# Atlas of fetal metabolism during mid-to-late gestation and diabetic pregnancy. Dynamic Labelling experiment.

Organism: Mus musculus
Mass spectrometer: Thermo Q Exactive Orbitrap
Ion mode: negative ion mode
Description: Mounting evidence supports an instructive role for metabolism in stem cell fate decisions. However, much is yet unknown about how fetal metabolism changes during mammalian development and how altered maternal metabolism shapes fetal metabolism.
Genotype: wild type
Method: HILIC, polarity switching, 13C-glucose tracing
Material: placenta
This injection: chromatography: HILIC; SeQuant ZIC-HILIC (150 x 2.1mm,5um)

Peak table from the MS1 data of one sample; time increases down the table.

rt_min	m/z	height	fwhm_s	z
1.29	94.9791	1.3e6	41	-
1.57	327.2314	1.3e7	10	1
1.57	303.2315	1.1e7	10	1
1.57	321.1726	8.6e6	10	1
1.57	885.5459	2.7e6	10	1
1.57	311.1673	2.4e6	13	1
1.57	325.1828	2.3e6	13	1
1.57	305.2471	2.1e6	10	1
1.57	485.2801	1.9e6	13	1
1.57	329.2470	1.7e6	10	1
1.57	834.5252	1.4e6	13	1
1.57	331.2626	1.3e6	10	-
1.57	307.2628	1.3e6	10	-
1.57	265.1468	1.1e6	13	-
1.57	339.1981	1.0e6	13	1
1.57	297.1515	7.3e5	10	-
1.57	810.5256	6.9e5	10	1
1.57	865.4989	6.2e5	13	1
1.57	309.2784	6.1e5	10	-
1.57	786.5268	5.6e5	10	1
1.57	857.5144	5.0e5	10	-
1.57	291.1232	4.7e5	10	-
1.57	465.3020	4.3e5	13	-
1.57	883.5296	3.4e5	10	-
1.57	788.5406	2.9e5	10	-
1.57	248.0789	2.8e5	13	-
1.57	293.1760	2.6e5	19	1
1.57	136.9897	2.4e5	19	-
1.57	812.5391	2.3e5	10	-
1.63	255.2317	8.5e7	13	1
1.63	283.2629	5.8e7	13	1
1.63	227.2004	2.8e7	13	1
1.63	281.2474	2.1e7	13	1
1.63	279.2318	1.7e7	13	1
1.63	253.2161	3.3e6	13	-
1.63	447.1321	1.9e6	13	-
1.63	199.1688	1.8e6	9	1
1.63	277.2160	1.0e6	13	-
1.63	269.2475	1.0e6	13	-
1.63	241.2160	8.0e5	13	-
